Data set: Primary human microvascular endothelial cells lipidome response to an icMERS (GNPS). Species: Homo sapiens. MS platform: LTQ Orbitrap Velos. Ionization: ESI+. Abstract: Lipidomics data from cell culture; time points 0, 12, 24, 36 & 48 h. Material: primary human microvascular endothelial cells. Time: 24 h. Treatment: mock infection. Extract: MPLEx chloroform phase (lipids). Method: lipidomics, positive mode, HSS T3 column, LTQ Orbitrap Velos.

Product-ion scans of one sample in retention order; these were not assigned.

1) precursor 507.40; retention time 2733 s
(489.5036;100)
(461.5072;11)
(471.5494;11)
(451.3166;9)
(329.3964;6)
(490.5020;5)
(488.4466;4)
(460.5139;4)
(448.4264;3)
(447.4199;3)

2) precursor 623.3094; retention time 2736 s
(606.2710;100)
(567.3315;38)
(267.2573;38)
(322.0177;27)
(604.9126;11)
(511.2103;6)
(565.4908;5)
(588.6221;4)
(563.5761;4)
(614.9197;4)

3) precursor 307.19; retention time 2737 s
(149.0047;100)
(289.1696;36)
(167.0106;31)
(141.1359;27)
(85.1069;22)
(251.0432;10)
(99.0921;6)
(123.1160;2)

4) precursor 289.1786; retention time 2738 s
(106.0858;100)
(289.1811;88)
(228.2044;81)
(221.1319;44)
(191.1450;42)

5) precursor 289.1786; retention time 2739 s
(271.2258;100)
(106.0579;57)
(205.1699;53)
(229.0783;37)
(272.1581;30)
(243.2444;21)
(177.2199;18)
(109.1492;17)
(247.1272;15)
(248.2678;14)

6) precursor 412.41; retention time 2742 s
(377.3921;100)
(395.4251;40)
(167.2162;15)
(366.4222;13)
(359.4261;13)
(352.3672;7)
(370.3959;7)
(111.0900;7)
(356.4122;5)
(97.1223;4)

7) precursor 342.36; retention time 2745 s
(324.3960;100)
(314.3499;43)

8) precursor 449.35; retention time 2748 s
(291.1725;100)
(290.1792;99)
(141.1568;94)
(142.1324;68)
(431.4561;55)
(289.1469;41)
(85.1010;37)
(99.0904;25)
(309.2367;22)
(308.2798;16)

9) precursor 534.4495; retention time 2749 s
(516.5059;100)
(517.4750;31)
(479.2956;17)
(498.5141;9)
(478.2579;9)
(447.4464;8)
(422.2453;6)
(499.3925;6)
(474.1813;5)
(506.8645;5)

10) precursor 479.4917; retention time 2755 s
(140.1248;100)
(461.5070;54)
(462.4041;50)
(433.4784;32)
(423.2477;15)
(405.4690;11)
(434.3872;8)
(141.1610;4)
(421.3738;3)
(443.3982;3)

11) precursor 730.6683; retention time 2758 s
(184.0730;100)
(185.0764;21)
(186.0776;7)
(124.9993;3)

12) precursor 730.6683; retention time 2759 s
(284.2587;100)
(184.1234;15)
(713.6031;5)
(712.5168;5)
(284.9983;3)
(185.0840;2)

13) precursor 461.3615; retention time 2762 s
(307.1717;100)
(321.1888;80)
(443.3990;61)
(141.1021;39)
(289.2561;32)
(191.0049;28)
(155.1378;24)
(209.0735;22)
(99.0933;21)
(167.0323;20)

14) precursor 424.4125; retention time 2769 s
(406.4478;100)
(407.4463;86)
(326.3031;40)
(369.2012;15)
(396.4867;14)
(368.2654;13)
(253.2818;10)
(389.4146;9)
(270.2886;6)
(284.2952;6)

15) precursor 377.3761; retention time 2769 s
(377.3781;100)
(109.1009;22)
(123.1165;22)
(167.1428;17)
(95.0851;12)
(125.0958;12)
(111.1166;11)
(149.1322;10)
(97.1007;10)
(191.1792;10)

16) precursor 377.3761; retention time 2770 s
(359.3801;100)
(167.1494;40)
(191.1522;29)
(123.0945;18)
(109.0876;14)
(125.1132;12)
(319.3550;12)
(177.2209;10)
(137.1330;9)
(95.0931;9)

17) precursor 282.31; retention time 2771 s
(265.2679;100)
(247.2564;51)
(264.2545;19)
(208.2095;10)
(149.1319;6)
(170.2196;6)
(206.1002;4)
(212.1002;4)
(266.3263;4)
(123.0855;4)

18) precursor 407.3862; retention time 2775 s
(113.0593;100)
(123.1166;82)
(109.1009;77)
(137.1323;62)
(151.1478;61)
(95.0850;49)
(137.0959;37)
(407.3867;36)
(155.1064;35)
(123.0802;31)

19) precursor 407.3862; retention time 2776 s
(389.3586;100)
(323.3004;31)
(281.2299;30)
(267.2104;29)
(225.1363;23)
(253.1912;23)
(361.3810;22)
(295.1794;22)
(309.2532;22)
(239.1867;21)

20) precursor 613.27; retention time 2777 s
(596.2781;100)
(239.2146;47)
(595.6410;32)
(339.9828;27)
(594.4236;6)
(557.4600;4)
(596.8978;2)

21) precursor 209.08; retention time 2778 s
(191.0657;100)
(149.0409;99)
(167.0452;53)
(139.1834;7)
(151.1375;4)
(189.8200;3)
(135.1296;2)

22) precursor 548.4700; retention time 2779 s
(530.4935;100)
(493.1499;59)
(531.4626;55)
(210.2280;22)
(512.6238;11)
(457.4532;11)
(473.4975;9)
(520.5413;8)
(513.4542;7)
(490.5231;7)

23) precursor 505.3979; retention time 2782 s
(487.4979;100)
(445.5231;12)
(351.4308;12)
(459.5560;11)
(377.4612;7)
(448.8328;6)
(291.1217;5)
(417.4616;5)
(421.3243;5)
(447.5202;5)

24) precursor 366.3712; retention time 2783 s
(366.3741;100)
(349.3459;28)
(331.3352;25)
(97.1007;14)
(111.1165;10)
(135.1166;9)
(149.1321;9)
(95.0850;9)
(114.0910;8)
(109.1009;8)

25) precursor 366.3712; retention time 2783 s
(349.3935;100)
(331.3450;45)
(268.2611;7)
(296.3060;7)
(254.2639;7)
(282.2680;6)
(240.2427;6)
(310.3260;5)
(212.2092;5)
(226.2368;5)

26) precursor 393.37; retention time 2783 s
(137.1323;100)
(123.1166;96)
(375.3617;92)
(183.1377;91)
(109.1009;88)
(95.0851;61)
(151.1479;54)
(111.1166;47)
(97.1008;43)
(179.1793;41)

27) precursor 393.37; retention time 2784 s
(375.4127;100)
(376.3091;21)
(309.2839;16)
(281.2761;16)
(295.2665;15)
(267.3115;13)
(337.3534;12)
(253.2506;12)
(239.2437;11)
(323.3166;11)

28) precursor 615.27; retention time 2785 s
(598.4005;100)
(597.7046;60)
(239.2645;29)
(342.0393;15)
(559.4377;12)
(596.5155;8)
(241.2312;8)
(341.1330;7)
(240.2450;6)
(340.0121;6)

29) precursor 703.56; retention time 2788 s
(184.0351;100)
(185.0681;18)
(685.6731;11)
(186.0471;8)
(683.7576;2)

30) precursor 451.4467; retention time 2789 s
(433.4045;100)
(151.1082;16)
(415.4414;16)
(123.0711;13)
(193.1617;11)
(125.0823;11)
(99.0595;10)
(140.0890;10)
(165.1320;9)
(137.0918;8)

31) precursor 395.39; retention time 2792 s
(377.4050;100)
(359.3569;32)
(123.1320;12)
(167.1875;10)
(149.1497;9)
(339.2127;9)
(378.4554;8)
(151.1524;6)
(111.1293;6)
(165.1743;6)

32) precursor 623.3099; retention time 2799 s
(606.1673;100)
(567.2932;68)
(267.2078;46)
(321.9886;30)
(604.6365;8)
(511.3453;7)
(371.0650;7)
(563.4498;4)
(588.2173;4)
(249.2396;3)

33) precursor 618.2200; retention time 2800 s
(599.5919;100)
(600.6053;83)
(601.4187;42)
(308.3287;26)
(561.5737;21)
(581.6868;15)
(506.5030;14)
(560.4948;14)
(562.5562;14)
(582.6976;11)

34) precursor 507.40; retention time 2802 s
(489.4843;100)
(462.4491;16)
(461.3962;14)
(451.2782;10)
(471.5233;9)
(490.3785;6)
(488.6941;4)
(448.4496;3)
(123.1309;2)
(447.5233;2)

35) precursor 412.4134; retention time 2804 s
(377.3569;100)
(394.4756;69)
(395.4128;45)
(167.1227;13)
(338.4088;12)
(359.3903;11)
(123.1053;11)
(366.4414;9)
(191.2461;4)
(352.3491;4)

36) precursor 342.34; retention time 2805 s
(282.3148;100)

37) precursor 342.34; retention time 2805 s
(282.2984;100)
(324.3586;2)

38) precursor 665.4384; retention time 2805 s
(541.4772;100)
(647.4196;60)
(591.3563;55)
(553.2959;31)
(535.2956;30)
(540.4736;30)
(497.2317;21)
(146.9814;21)
(551.3275;20)
(495.2647;18)

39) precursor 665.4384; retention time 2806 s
(647.4532;100)
(609.3132;45)
(541.4863;11)
(591.3423;10)
(553.3898;4)
(648.5156;3)
(607.4554;3)
(540.6263;2)

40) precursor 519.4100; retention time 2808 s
(501.5349;100)
(463.3365;28)
(483.4685;8)
(123.1206;4)
(473.4127;4)
(165.1209;3)
(502.5809;3)
(193.1572;3)
(265.2376;3)
(475.4838;3)

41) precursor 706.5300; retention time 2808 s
(184.0730;100)
(185.0765;25)
(186.0773;11)
(124.9994;3)

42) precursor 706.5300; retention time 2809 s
(184.0441;100)
(185.0339;27)
(186.0372;13)
(688.6149;4)

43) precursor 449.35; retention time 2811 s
(291.1883;100)
(290.2000;95)
(141.1658;76)
(142.1653;66)
(431.4493;51)
(289.1396;38)
(85.1182;33)
(309.2146;31)
(99.1038;26)
(308.2128;23)

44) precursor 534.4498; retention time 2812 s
(516.4727;100)
(517.4210;22)
(476.3279;14)
(479.4009;11)
(498.5255;11)
(447.4296;7)
(264.3253;5)
(458.3465;5)
(474.7211;4)
(506.6121;4)

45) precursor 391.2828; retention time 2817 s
(149.0362;100)
(279.1138;90)
(113.1244;30)
(167.0181;21)
(373.3881;18)
(261.0834;14)
(71.0684;12)
(163.1926;2)
(123.0881;2)
(233.2025;2)

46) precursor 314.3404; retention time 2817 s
(296.3748;100)
(297.3120;11)

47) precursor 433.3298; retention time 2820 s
(275.0893;100)
(289.0703;94)
(141.1040;78)
(127.1022;59)
(415.3756;50)
(85.0774;44)
(149.0111;42)
(293.1417;26)
(307.1108;23)
(99.1027;20)

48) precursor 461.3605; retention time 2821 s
(141.0961;100)
(307.1602;98)
(321.2232;92)
(289.1125;83)
(303.1172;67)
(85.1112;56)
(155.1431;55)
(99.0825;55)
(83.1112;15)
(149.0363;13)

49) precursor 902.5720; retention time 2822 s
(227.2097;100)
(872.3316;37)
(884.7053;33)
(717.6641;17)
(469.3703;15)
(470.3727;13)
(885.6420;11)
(455.2709;11)
(255.3037;9)
(563.4088;9)

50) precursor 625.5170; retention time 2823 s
(339.2883;100)
(95.0850;51)
(625.5164;39)
(91.0537;35)
(119.0852;34)
(121.1008;31)
(109.1008;30)
(105.0694;25)
(135.1164;25)
(133.1008;25)

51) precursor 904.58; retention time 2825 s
(886.7637;100)
(887.7795;97)
(551.4524;50)
(855.4291;35)
(667.4781;26)
(577.4922;25)
(884.4446;23)
(848.6148;23)
(686.5956;23)
(495.3926;21)

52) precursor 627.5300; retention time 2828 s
(341.3294;100)
(340.4063;13)
(339.3161;12)
(269.2023;7)
(314.3461;5)
(609.5830;4)
(571.4238;3)
(203.1624;3)
(343.3289;2)

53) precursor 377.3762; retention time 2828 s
(377.3787;100)
(123.1165;28)
(109.1008;22)
(167.1426;19)
(191.1789;12)
(97.1007;12)
(111.1164;12)
(137.1322;11)
(125.0958;11)
(149.1320;11)

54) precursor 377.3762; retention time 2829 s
(359.3582;100)
(167.1340;35)
(191.1579;32)
(123.1128;19)
(177.1870;13)
(95.0952;9)
(125.0820;9)
(233.2351;9)
(137.1427;9)
(319.3301;8)

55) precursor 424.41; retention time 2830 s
(407.3711;100)
(406.4214;84)
(369.1208;19)
(388.4744;13)
(382.4414;11)
(270.3303;11)
(368.2722;9)
(396.4300;8)
(365.4384;8)
(378.3373;7)

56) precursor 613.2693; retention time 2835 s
(596.2139;100)
(239.2117;44)
(595.4967;26)
(340.0060;23)

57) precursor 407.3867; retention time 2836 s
(113.0594;100)
(109.1009;73)
(123.1166;70)
(137.1323;63)
(151.1479;53)
(95.0851;48)
(155.1066;42)
(407.3870;37)
(137.0960;35)
(123.0802;33)

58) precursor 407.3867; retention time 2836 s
(389.3733;100)
(323.2821;35)
(281.2265;31)
(267.2007;31)
(225.1639;27)
(309.2885;25)
(295.2313;25)
(239.1762;23)
(253.2019;22)
(361.3777;22)

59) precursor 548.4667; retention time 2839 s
(530.5009;100)
(531.4583;65)
(493.2841;34)
(457.3954;30)
(210.2349;21)
(512.6019;15)
(473.4135;14)
(211.2484;12)
(205.1460;11)
(225.1066;10)

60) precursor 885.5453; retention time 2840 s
(625.5168;100)
(283.0181;74)
(339.2891;25)
(603.5333;17)
(343.2613;14)
(269.2249;13)
(184.0719;12)
(569.4972;10)
(287.2364;10)
(309.2787;9)
